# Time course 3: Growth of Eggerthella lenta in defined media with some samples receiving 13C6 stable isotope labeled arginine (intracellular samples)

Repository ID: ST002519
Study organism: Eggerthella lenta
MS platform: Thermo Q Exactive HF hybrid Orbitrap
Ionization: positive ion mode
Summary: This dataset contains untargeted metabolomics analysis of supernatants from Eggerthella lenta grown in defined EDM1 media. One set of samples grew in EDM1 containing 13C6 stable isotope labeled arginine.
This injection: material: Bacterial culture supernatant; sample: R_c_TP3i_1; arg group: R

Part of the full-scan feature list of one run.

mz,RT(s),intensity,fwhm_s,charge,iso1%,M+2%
161.9697,580,7.4e4,10,-,-,-
116.9719,580,7.3e4,12,-,-,-
196.1201,580,7.3e4,18,-,-,-
158.0192,580,6.3e4,8,-,-,-
78.0422,580,5.5e4,15,-,-,-
118.0689,580,5.3e4,35,-,-,-
114.9563,580,5.0e4,10,-,-,-
195.9312,580,4.4e4,12,-,-,-
117.9797,580,4.2e4,4,-,-,-
295.9032,580,3.8e4,8,-,-,-
139.9880,581,2.3e5,12,-,-,-
196.1793,581,1.7e5,22,-,-,-
145.9545,581,1.2e5,10,-,-,-
141.9835,581,9.8e4,9,-,-,-
350.8581,581,6.1e4,7,-,-,-
142.9913,581,5.5e4,11,-,-,-
238.9519,581,4.7e4,6,-,-,-
228.2320,581,4.3e4,12,-,-,-
166.0977,581,3.7e4,56,-,-,-
90.0550,582,4.3e5,5,1,6,-
214.0473,582,5.6e4,6,-,-,-
170.1288,582,4.8e4,19,-,-,-
195.1227,582,4.6e4,17,-,-,-
119.0855,582,6.9e4,9,-,-,-
200.0744,582,4.8e4,14,-,-,-
196.1556,583,8.4e4,5,-,-,-
87.0917,583,4.0e5,13,-,-,-
214.1226,583,1.2e5,12,-,-,-
105.9538,583,5.5e4,4,-,-,-
134.1176,583,4.3e4,45,-,-,-
114.1278,583,3.6e4,31,-,-,-
120.1035,584,3.5e5,22,-,-,-
214.0293,584,2.8e5,7,-,-,-
114.0663,584,1.4e5,32,-,-,-
198.1936,584,4.8e4,5,-,-,-
120.0656,585,2.1e5,81,-,-,-
86.0601,585,1.6e5,43,-,-,-
118.0884,585,3.9e4,28,-,-,-
214.1090,585,3.3e5,5,-,-,-
214.0669,585,2.2e5,3,-,-,-
214.1258,586,7.3e4,3,-,-,-
158.0212,586,5.8e4,13,-,-,-
198.1769,587,2.5e5,18,-,-,-
234.9561,587,1.0e5,13,-,-,-
216.0733,587,5.1e4,13,-,-,-
215.0350,587,3.7e4,10,-,-,-
372.8403,587,3.6e4,11,-,-,-
470.8166,587,3.6e4,11,-,-,-
193.9297,587,1.3e5,17,-,-,-
348.8577,587,1.0e5,14,-,-,-
160.0310,587,3.6e4,30,-,-,-
214.1482,588,3.9e5,12,-,-,-
370.8397,588,9.7e4,15,-,-,-
262.9074,588,6.4e4,8,-,-,-
178.0352,588,4.1e4,16,-,-,-
392.8220,588,3.8e4,8,-,-,-
228.2329,588,3.8e4,3,-,-,-
142.9482,589,2.0e5,15,-,-,-
124.0871,589,1.2e5,37,-,-,-
74.0985,589,6.4e4,5,-,-,-
196.1835,589,5.6e4,3,-,-,-
272.8628,589,5.2e4,11,-,-,-
192.1016,589,4.6e4,25,-,-,-
90.0550,589,5.0e5,8,-,-,-
291.9068,589,1.7e5,16,-,-,-
215.1041,589,1.0e5,8,-,-,-
121.9662,589,1.0e5,17,-,-,-
313.8890,589,4.5e4,15,-,-,-
240.9256,589,4.4e4,11,-,-,-
148.0984,590,1.3e5,68,-,-,-
214.2036,590,5.4e4,19,-,-,-
60.0446,591,3.8e5,6,-,-,-
105.0448,591,1.9e5,39,-,-,-
231.1108,591,1.5e5,16,-,-,-
220.8915,592,6.7e4,15,-,-,-
213.9746,592,5.0e4,36,-,-,-
214.0413,592,5.9e4,10,-,-,-
159.0266,592,5.4e4,25,-,-,-
72.0809,593,6.1e5,4,-,-,-
196.1801,593,1.6e5,27,-,-,-
106.0499,593,4.7e4,7,-,-,-
133.0973,594,4.2e5,3,-,-,-
176.1035,594,7.2e4,5,-,-,-
122.0813,594,7.2e4,5,-,-,-
110.0713,594,6.1e4,4,-,-,-
157.0837,594,6.1e4,13,-,-,-
490.9048,594,5.7e4,3,-,-,-
78.0422,594,5.0e4,6,-,-,-
263.0133,594,6.2e5,4,-,-,-
176.1164,594,1.3e5,3,-,-,-
60.2577,594,6.7e4,3,-,-,-
294.9507,594,6.2e4,3,-,-,-
60.2568,594,6.1e4,3,-,-,-
196.1512,594,5.3e4,8,-,-,-
414.9098,594,4.5e4,3,-,-,-
214.0350,595,2.9e5,4,-,-,-
214.1503,595,2.3e5,9,-,-,-
136.0619,595,1.7e5,122,-,-,-
95.0492,596,4.0e5,13,-,-,-
214.1463,596,3.8e5,14,-,-,-
105.0448,596,1.8e5,4,-,-,-
196.2202,596,7.0e4,48,-,-,-
60.0446,596,4.7e5,4,-,-,-
214.1155,596,1.6e5,7,-,-,-
158.0350,596,5.5e4,21,-,-,-
185.9832,596,4.3e4,14,-,-,-
540.3318,596,3.9e4,5,-,-,-
142.9387,597,1.0e5,6,-,-,-
196.1835,597,7.5e4,7,-,-,-
200.0742,597,5.3e4,20,-,-,-
215.1088,597,5.0e4,5,-,-,-
195.1227,597,4.8e4,26,-,-,-
137.9832,597,4.5e4,3,-,-,-
228.2324,597,4.1e4,13,-,-,-
196.1591,597,2.1e5,121,-,-,-
234.9478,597,9.4e4,4,-,-,-
492.8168,597,7.3e4,6,-,-,-
216.0738,597,6.7e4,6,-,-,-
215.1504,597,4.5e4,23,-,-,-
196.1656,598,5.0e5,16,1,18,-
494.8118,598,3.8e5,4,1,19,-
87.0917,598,3.5e5,5,-,-,-
470.8119,598,1.0e5,5,-,-,-
214.9773,598,9.5e4,15,-,-,-
214.0567,598,9.3e4,24,-,-,-
453.7856,598,9.1e4,4,-,-,-
213.2076,598,8.9e4,25,-,-,-
181.9881,598,5.8e4,20,-,-,-
291.8978,598,5.5e4,7,-,-,-
214.1325,598,5.2e4,3,-,-,-
214.1087,599,3.5e5,13,-,-,-
214.0671,599,2.7e5,10,-,-,-
105.0448,599,2.0e5,5,1,15,-
214.0532,599,1.1e5,24,-,-,-
119.0856,599,7.9e4,23,-,-,-
78.0422,599,4.8e4,5,-,-,-
215.0774,600,4.4e4,9,-,-,-
650.3971,600,4.0e4,25,-,-,-
60.0446,600,3.7e5,3,-,-,-
100.0781,600,4.6e4,10,-,-,-
214.0349,601,2.0e5,3,-,-,-
536.1664,602,3.6e4,7,-,-,-
214.0499,602,8.0e4,8,-,-,-
540.3316,602,3.8e4,7,-,-,-
90.0550,603,4.6e5,9,-,-,-
214.1225,603,1.2e5,9,-,-,-
128.0193,603,7.9e4,32,-,-,-
78.0422,603,5.2e4,3,-,-,-
214.1401,604,7.0e4,19,-,-,-
200.0746,604,6.6e4,13,-,-,-
223.0545,604,4.3e4,18,-,-,-
628.3842,604,4.2e4,31,-,-,-
214.1438,604,1.9e5,4,-,-,-
140.9618,604,8.9e4,26,-,-,-
215.0361,604,4.5e4,13,-,-,-
218.1534,605,5.8e4,46,-,-,-
132.1045,605,5.1e4,3,-,-,-
161.0264,605,3.6e4,35,-,-,-
214.1501,606,2.3e5,4,-,-,-
291.9068,606,1.1e5,18,-,-,-
196.1203,606,6.4e4,20,-,-,-
95.0492,606,4.3e5,5,-,-,-
198.1768,606,2.9e5,12,-,-,-
113.9638,606,1.7e5,23,-,-,-
216.0808,606,1.1e5,3,-,-,-
125.0710,606,8.9e4,103,-,-,-
313.0162,606,7.0e4,9,-,-,-
214.1325,606,6.7e4,4,-,-,-
348.8581,606,5.2e4,19,-,-,-
196.1615,607,2.6e5,18,-,-,-
88.0757,607,2.1e5,60,-,-,-
151.0354,607,1.8e5,30,1,15,-
214.1158,607,1.5e5,3,-,-,-
216.0750,607,9.3e4,3,-,-,-
214.2113,607,6.6e4,34,-,-,-
370.8400,607,5.1e4,18,-,-,-
60.0446,607,4.5e5,9,-,-,-
101.0791,607,1.2e5,152,-,-,-
213.9672,608,4.1e4,6,-,-,-
206.0668,608,3.6e4,11,-,-,-
90.0550,609,4.7e5,5,-,-,-
197.1679,609,7.8e4,8,-,-,-
106.0499,609,5.5e4,9,-,-,-
214.0351,609,2.3e5,6,-,-,-
214.0637,609,1.7e5,5,-,-,-
215.1050,609,1.2e5,9,-,-,-
198.1956,609,6.8e4,13,-,-,-
78.0422,609,4.7e4,6,-,-,-
196.1456,609,3.6e4,5,-,-,-
196.1515,610,4.7e4,9,-,-,-
158.0346,611,4.9e4,5,-,-,-
261.9175,611,4.1e4,9,-,-,-
95.0492,612,4.4e5,5,-,-,-
105.0448,612,2.1e5,14,-,-,-
110.0088,612,1.5e5,18,-,-,-
214.0451,612,5.3e4,8,-,-,-
148.1121,612,4.6e4,35,-,-,-
196.1656,612,3.1e5,4,-,-,-
214.0672,612,2.4e5,6,-,-,-
84.9597,612,1.6e5,6,-,-,-
